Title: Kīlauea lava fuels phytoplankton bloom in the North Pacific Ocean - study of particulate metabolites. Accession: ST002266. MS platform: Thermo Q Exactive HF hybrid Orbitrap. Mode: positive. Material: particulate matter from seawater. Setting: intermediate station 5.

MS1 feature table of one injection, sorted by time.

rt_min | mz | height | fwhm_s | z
2.71 | 111.5222 | 4.4e4 | 7 | -
2.72 | 171.1015 | 4.3e4 | 7 | -
2.72 | 141.9835 | 7.5e4 | 4 | -
2.74 | 172.9958 | 3.9e4 | 2 | -
2.75 | 99.0141 | 6.8e4 | 2 | -
2.76 | 94.5463 | 1.2e5 | 14 | -
2.76 | 172.9961 | 3.8e4 | 3 | -
2.79 | 388.2542 | 2.6e5 | 5 | 1
2.79 | 371.2277 | 4.6e4 | 4 | -
2.80 | 99.0141 | 7.5e4 | 6 | -
2.80 | 141.9832 | 5.3e4 | 2 | -
2.80 | 180.5742 | 4.2e4 | 4 | -
2.80 | 124.0414 | 3.1e5 | 7 | -
2.80 | 393.2095 | 3.4e4 | 4 | -
2.81 | 262.1187 | 4.0e4 | 3 | -
2.81 | 165.0458 | 3.3e4 | 5 | -
2.82 | 214.1151 | 6.2e4 | 12 | -
2.82 | 213.2830 | 4.9e4 | 5 | -
2.83 | 295.1653 | 4.8e4 | 4 | -
2.83 | 180.5746 | 4.5e4 | 3 | -
2.84 | 157.0860 | 6.1e4 | 39 | -
2.84 | 171.1014 | 4.9e4 | 4 | -
2.84 | 173.9593 | 3.3e4 | 14 | -
2.85 | 141.9834 | 6.4e4 | 24 | -
2.86 | 111.5221 | 5.3e4 | 4 | -
2.87 | 99.0140 | 7.3e4 | 2 | -
2.87 | 180.5747 | 5.0e4 | 2 | -
2.88 | 109.0420 | 3.7e4 | 11 | -
2.89 | 111.5222 | 5.4e4 | 1 | -
2.89 | 172.9961 | 3.7e4 | 5 | -
2.89 | 94.5461 | 1.1e5 | 18 | -
2.90 | 99.0141 | 6.5e4 | 3 | -
2.90 | 402.2335 | 5.0e4 | 4 | -
2.90 | 214.1152 | 4.5e4 | 6 | -
2.91 | 146.0934 | 6.9e4 | 4 | -
2.91 | 329.1343 | 1.7e5 | 4 | 1
2.91 | 169.1223 | 7.8e4 | 7 | -
2.91 | 177.1324 | 5.8e4 | 4 | -
2.92 | 180.5746 | 3.8e4 | 5 | -
2.94 | 124.0413 | 3.1e5 | 10 | -
2.94 | 94.5472 | 9.1e4 | 10 | -
2.94 | 229.0723 | 5.6e4 | 123 | -
2.95 | 149.0234 | 4.0e5 | 63 | -
2.95 | 345.1446 | 4.0e4 | 4 | -
2.95 | 171.1015 | 4.5e4 | 7 | -
2.96 | 99.0141 | 7.4e4 | 4 | -
2.97 | 172.9959 | 3.6e4 | 4 | -
2.98 | 163.1329 | 1.5e5 | 6 | -
2.98 | 185.1148 | 1.1e5 | 5 | -
2.99 | 255.9442 | 7.4e4 | 149 | -
2.99 | 98.9846 | 5.9e4 | 15 | -
2.99 | 263.9260 | 4.2e4 | 132 | -
2.99 | 180.5738 | 3.6e4 | 7 | -
2.99 | 190.0321 | 9.8e4 | 4 | -
2.99 | 199.9966 | 3.4e4 | 173 | -
3.00 | 214.9004 | 4.9e4 | 14 | -
3.00 | 111.5222 | 4.3e4 | 13 | -
3.00 | 207.0586 | 4.2e4 | 4 | -
3.00 | 172.9959 | 4.0e4 | 5 | -
3.00 | 173.9593 | 3.5e4 | 8 | -
3.00 | 216.0944 | 1.3e5 | 9 | -
3.01 | 325.1758 | 4.6e5 | 4 | 1
3.01 | 214.0640 | 5.2e4 | 23 | -
3.04 | 191.9780 | 4.0e4 | 142 | -
3.04 | 223.0635 | 3.3e4 | 73 | -
3.05 | 214.1150 | 5.1e4 | 2 | -
3.05 | 172.9958 | 3.4e4 | 4 | -
3.05 | 171.1015 | 4.7e4 | 8 | -
3.05 | 222.6032 | 4.6e4 | 26 | -
3.06 | 197.0969 | 1.1e5 | 4 | -
3.06 | 157.0859 | 5.4e4 | 6 | -
3.07 | 147.1016 | 4.0e4 | 5 | -
3.08 | 218.0726 | 1.4e5 | 4 | 1
3.08 | 216.0954 | 1.3e5 | 16 | -
3.08 | 149.0789 | 3.7e4 | 4 | -
3.08 | 196.0907 | 6.0e5 | 4 | 1
3.08 | 150.0852 | 5.9e5 | 4 | 1
3.08 | 178.0801 | 4.9e4 | 4 | -
3.09 | 151.0891 | 4.8e4 | 6 | -
3.09 | 124.0415 | 2.7e5 | 4 | -
3.09 | 99.0141 | 6.2e4 | 2 | -
3.09 | 186.1489 | 3.8e4 | 3 | -
3.12 | 99.0141 | 7.3e4 | 4 | -
3.12 | 180.5745 | 4.0e4 | 9 | -
3.13 | 157.0859 | 5.8e4 | 10 | -
3.13 | 245.0956 | 3.8e4 | 62 | -
3.16 | 171.1014 | 3.6e4 | 3 | -
3.18 | 124.0413 | 2.6e5 | 8 | -
3.18 | 148.0185 | 3.8e5 | 268 | -
3.19 | 216.0954 | 1.4e5 | 18 | -
3.19 | 439.1015 | 5.9e4 | 5 | -
3.20 | 171.1013 | 3.7e4 | 1 | -
3.22 | 99.0141 | 7.4e4 | 4 | -
3.22 | 176.0134 | 2.3e5 | 316 | -
3.22 | 171.1014 | 3.7e4 | 3 | -
3.23 | 111.5222 | 3.8e4 | 14 | -
3.23 | 243.2067 | 3.4e5 | 4 | 1
3.23 | 160.9870 | 3.6e4 | 80 | -
3.25 | 214.1151 | 5.5e4 | 12 | -
3.27 | 180.5744 | 3.5e4 | 6 | -
